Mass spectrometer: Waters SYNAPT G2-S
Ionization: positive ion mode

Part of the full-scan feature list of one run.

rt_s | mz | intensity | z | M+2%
301 | 180.990 | 7.9e2 | - | -
301 | 248.148 | 7.5e2 | - | -
301 | 263.075 | 5.8e2 | - | -
301 | 777.986 | 5.7e2 | - | -
301 | 158.018 | 5.5e2 | - | -
301 | 736.962 | 4.7e2 | - | -
301 | 591.018 | 4.6e2 | - | -
301 | 262.992 | 4.6e2 | - | -
301 | 331.123 | 4.5e2 | - | -
301 | 793.051 | 4.0e2 | - | -
301 | 731.012 | 3.9e2 | - | -
301 | 847.005 | 3.8e2 | - | -
302 | 650.039 | 1.2e3 | - | -
302 | 233.062 | 1.2e3 | - | -
302 | 837.013 | 1.1e3 | - | -
302 | 366.974 | 1.0e3 | - | -
302 | 505.034 | 1.0e3 | - | -
302 | 732.041 | 9.4e2 | 1 | -
302 | 181.008 | 9.3e2 | - | -
302 | 779.025 | 8.1e2 | - | -
302 | 751.041 | 8.0e2 | - | -
302 | 814.041 | 7.6e2 | - | -
302 | 675.043 | 7.2e2 | - | -
302 | 239.002 | 7.1e2 | - | -
302 | 833.047 | 7.1e2 | 1 | -
302 | 813.008 | 6.1e2 | - | -
302 | 669.037 | 6.0e2 | - | -
302 | 426.985 | 5.1e2 | - | -
302 | 351.075 | 4.8e2 | - | -
302 | 547.045 | 4.6e2 | - | -
302 | 301.038 | 4.5e2 | - | -
302 | 755.030 | 4.4e2 | - | -
302 | 335.019 | 4.1e2 | - | -
302 | 451.019 | 4.0e2 | - | -
302 | 651.035 | 3.9e2 | - | -
302 | 764.008 | 3.8e2 | - | -
303 | 120.966 | 1.6e3 | - | -
303 | 262.980 | 1.1e3 | - | -
303 | 587.038 | 1.0e3 | - | -
303 | 269.072 | 9.9e2 | - | -
303 | 568.038 | 9.7e2 | - | -
303 | 333.018 | 9.4e2 | - | -
303 | 247.091 | 8.8e2 | - | -
303 | 433.142 | 7.7e2 | - | -
303 | 218.050 | 6.0e2 | - | -
303 | 201.024 | 5.9e2 | - | -
303 | 402.999 | 5.1e2 | - | -
303 | 546.952 | 4.5e2 | - | -
303 | 315.001 | 4.4e2 | - | -
303 | 238.066 | 4.2e2 | - | -
304 | 341.030 | 1.9e3 | - | -
304 | 262.076 | 1.5e3 | - | -
304 | 486.034 | 1.1e3 | - | -
304 | 141.066 | 8.4e2 | - | -
304 | 345.014 | 5.2e2 | - | -
304 | 603.011 | 4.7e2 | - | -
304 | 636.944 | 4.5e2 | - | -
304 | 300.945 | 4.4e2 | - | -
304 | 299.013 | 4.3e2 | - | -
304 | 360.957 | 3.9e2 | - | -
304 | 205.055 | 3.9e2 | - | -
305 | 411.160 | 2.0e3 | - | -
305 | 233.050 | 1.9e3 | - | -
305 | 404.032 | 1.7e3 | - | -
305 | 259.027 | 1.1e3 | - | -
305 | 240.095 | 1.0e3 | - | -
305 | 134.019 | 1.0e3 | - | -
305 | 248.097 | 8.7e2 | - | -
305 | 511.039 | 7.4e2 | - | -
305 | 190.045 | 7.2e2 | - | -
305 | 337.088 | 6.2e2 | - | -
305 | 546.055 | 6.1e2 | - | -
305 | 206.040 | 5.9e2 | - | -
305 | 136.940 | 4.7e2 | - | -
305 | 307.096 | 4.3e2 | - | -
306 | 251.136 | 1.5e3 | 1 | -
306 | 226.116 | 7.1e2 | - | -
306 | 192.998 | 7.1e2 | - | -
306 | 325.138 | 6.9e2 | - | -
306 | 171.014 | 5.8e2 | - | -
306 | 217.068 | 5.3e2 | - | -
306 | 235.009 | 4.6e2 | - | -
306 | 373.047 | 4.5e2 | - | -
306 | 347.121 | 4.5e2 | - | -
306 | 289.113 | 4.0e2 | - | -
306 | 281.106 | 3.9e2 | - | -
307 | 293.062 | 2.0e3 | - | -
307 | 326.054 | 1.0e3 | - | -
307 | 315.103 | 7.6e2 | - | -
307 | 267.110 | 6.9e2 | - | -
307 | 266.099 | 6.0e2 | - | -
307 | 365.042 | 5.2e2 | - | -
307 | 311.037 | 4.5e2 | - | -
308 | 204.134 | 1.9e3 | - | -
308 | 341.025 | 1.9e3 | - | -
308 | 144.047 | 1.5e3 | - | -
308 | 307.145 | 1.1e3 | - | -
308 | 221.002 | 9.1e2 | - | -
308 | 609.299 | 8.6e2 | - | -
308 | 263.136 | 8.2e2 | - | -
